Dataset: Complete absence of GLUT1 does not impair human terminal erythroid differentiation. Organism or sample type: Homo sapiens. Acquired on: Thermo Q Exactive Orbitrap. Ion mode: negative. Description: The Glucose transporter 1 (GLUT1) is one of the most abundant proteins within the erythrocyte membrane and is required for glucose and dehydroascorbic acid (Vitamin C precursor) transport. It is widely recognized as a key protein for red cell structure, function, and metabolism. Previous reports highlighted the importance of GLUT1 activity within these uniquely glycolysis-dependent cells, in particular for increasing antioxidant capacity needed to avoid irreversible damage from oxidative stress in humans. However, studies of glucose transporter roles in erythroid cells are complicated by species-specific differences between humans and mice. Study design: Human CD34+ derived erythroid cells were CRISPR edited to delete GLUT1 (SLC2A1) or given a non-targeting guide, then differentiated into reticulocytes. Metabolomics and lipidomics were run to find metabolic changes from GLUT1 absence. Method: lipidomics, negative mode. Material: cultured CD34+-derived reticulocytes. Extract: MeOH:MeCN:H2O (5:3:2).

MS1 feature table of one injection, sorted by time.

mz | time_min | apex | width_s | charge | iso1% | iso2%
862.611 | 3.13 | 8.1e4 | 7 | - | - | -
1048.599 | 3.13 | 8.0e4 | 2 | 1 | 64 | -
693.449 | 3.13 | 3.8e4 | 3 | - | - | -
867.476 | 3.13 | 3.7e4 | 3 | - | - | -
666.473 | 3.13 | 3.6e4 | 2 | - | - | -
1010.585 | 3.13 | 3.1e4 | 3 | - | - | -
212.103 | 3.13 | 2.4e4 | 4 | - | - | -
573.464 | 3.14 | 1.5e5 | 2 | 1 | 48 | -
893.492 | 3.14 | 1.2e5 | 3 | 1 | 58 | -
636.458 | 3.14 | 7.7e4 | 5 | - | - | -
571.240 | 3.14 | 7.4e4 | 2 | - | - | -
769.502 | 3.14 | 7.2e4 | 4 | 1 | 43 | -
965.538 | 3.14 | 4.5e4 | 2 | - | - | -
862.547 | 3.14 | 3.1e4 | 2 | - | - | -
645.259 | 3.14 | 2.8e4 | 3 | - | - | -
225.113 | 3.14 | 2.1e4 | 5 | - | - | -
507.478 | 3.15 | 1.6e5 | 7 | 1 | 37 | -
955.595 | 3.15 | 8.7e4 | 3 | 1 | 84 | -
745.503 | 3.15 | 8.5e4 | 2 | 1 | 46 | -
924.453 | 3.15 | 5.1e4 | 4 | - | - | -
1135.708 | 3.15 | 5.1e4 | 2 | - | - | -
1113.687 | 3.15 | 4.3e4 | 2 | - | - | -
694.487 | 3.15 | 3.1e4 | 2 | - | - | -
906.481 | 3.15 | 3.0e4 | 2 | - | - | -
702.596 | 3.15 | 2.6e4 | 2 | - | - | -
172.097 | 3.15 | 2.5e4 | 15 | - | - | -
197.118 | 3.15 | 2.3e4 | 2 | - | - | -
719.535 | 3.15 | 1.7e5 | 2 | - | - | -
892.602 | 3.15 | 9.4e4 | 2 | - | - | -
1483.051 | 3.15 | 7.7e4 | 2 | 1 | 90 | -
1198.706 | 3.15 | 7.6e4 | 2 | - | - | -
363.327 | 3.15 | 6.3e4 | 2 | - | - | -
925.456 | 3.15 | 6.0e4 | 4 | 1 | 75 | -
791.509 | 3.15 | 4.9e4 | 2 | - | - | -
795.519 | 3.15 | 4.9e4 | 2 | - | - | -
910.510 | 3.15 | 4.6e4 | 4 | - | - | -
820.505 | 3.15 | 3.4e4 | 3 | - | - | -
521.493 | 3.15 | 3.1e4 | 3 | - | - | -
217.108 | 3.15 | 1.9e4 | 8 | - | - | -
871.534 | 3.16 | 1.5e5 | 2 | 1 | 68 | -
845.508 | 3.16 | 1.1e5 | 2 | - | - | -
957.608 | 3.16 | 7.1e4 | 2 | - | - | -
664.491 | 3.16 | 5.2e4 | 2 | - | - | -
821.503 | 3.16 | 4.1e4 | 2 | - | - | -
897.555 | 3.16 | 3.1e4 | 2 | - | - | -
876.146 | 3.16 | 3.1e4 | 12 | - | - | -
511.359 | 3.16 | 2.6e4 | 5 | - | - | -
867.544 | 3.16 | 2.3e4 | 2 | - | - | -
298.247 | 3.16 | 2.2e4 | 5 | - | - | -
210.113 | 3.16 | 2.0e4 | 9 | - | - | -
245.139 | 3.16 | 2.0e4 | 4 | - | - | -
605.377 | 3.17 | 7.5e4 | 2 | - | - | -
771.520 | 3.17 | 5.7e4 | 2 | - | - | -
766.503 | 3.17 | 4.6e4 | 2 | - | - | -
772.517 | 3.17 | 4.6e4 | 3 | - | - | -
863.618 | 3.17 | 2.8e4 | 5 | - | - | -
187.060 | 3.17 | 2.2e4 | 3 | - | - | -
614.456 | 3.18 | 4.4e4 | 2 | - | - | -
707.470 | 3.18 | 3.5e4 | 2 | - | - | -
818.488 | 3.18 | 3.3e4 | 2 | - | - | -
315.145 | 3.18 | 2.1e4 | 9 | - | - | -
822.530 | 3.19 | 1.2e5 | 3 | 1 | 56 | -
844.543 | 3.19 | 9.1e4 | 2 | - | - | -
719.466 | 3.19 | 6.2e4 | 3 | 1 | 54 | -
783.574 | 3.19 | 4.9e4 | 2 | - | - | -
768.519 | 3.19 | 3.9e4 | 2 | - | - | -
263.950 | 3.19 | 2.6e4 | 2 | - | - | -
229.108 | 3.19 | 2.2e4 | 16 | - | - | -
259.119 | 3.19 | 2.1e4 | 5 | - | - | -
701.286 | 3.20 | 1.6e5 | 5 | 1 | 56 | -
919.508 | 3.20 | 1.4e5 | 3 | - | - | -
969.608 | 3.20 | 1.3e5 | 2 | 1 | 74 | -
646.488 | 3.20 | 9.6e4 | 3 | - | - | -
764.280 | 3.20 | 9.5e4 | 3 | 1 | 72 | -
733.483 | 3.20 | 7.0e4 | 5 | - | - | -
219.977 | 3.20 | 3.4e4 | 18 | - | - | -
951.471 | 3.21 | 1.8e5 | 3 | - | - | -
1286.756 | 3.21 | 1.7e5 | 4 | 1 | 78 | -
967.550 | 3.21 | 1.6e5 | 4 | - | - | -
950.472 | 3.21 | 1.4e5 | 3 | - | - | -
240.058 | 3.21 | 1.3e5 | 5 | - | - | -
241.056 | 3.21 | 1.3e5 | 3 | - | - | -
314.078 | 3.21 | 1.2e5 | 3 | - | - | -
614.359 | 3.21 | 1.0e5 | 22 | 1 | 44 | -
1109.693 | 3.21 | 6.3e4 | 3 | - | - | -
1368.750 | 3.21 | 5.8e4 | 7 | - | - | -
635.562 | 3.21 | 4.1e4 | 3 | - | - | -
229.144 | 3.21 | 3.9e4 | 10 | - | - | -
779.593 | 3.22 | 1.8e5 | 3 | - | - | -
136.890 | 3.22 | 1.8e5 | 5 | - | - | -
367.358 | 3.22 | 1.6e5 | 4 | - | - | -
723.523 | 3.22 | 1.5e5 | 3 | - | - | -
202.634 | 3.22 | 1.5e5 | 3 | - | - | -
721.479 | 3.22 | 1.1e5 | 4 | 1 | 50 | -
912.460 | 3.22 | 9.2e4 | 3 | - | - | -
135.893 | 3.22 | 6.5e4 | 11 | - | - | -
1027.162 | 3.22 | 5.8e4 | 24 | - | - | -
968.195 | 3.22 | 4.8e4 | 5 | - | - | -
221.081 | 3.22 | 4.7e4 | 7 | - | - | -
875.144 | 3.22 | 4.1e4 | 5 | - | - | -
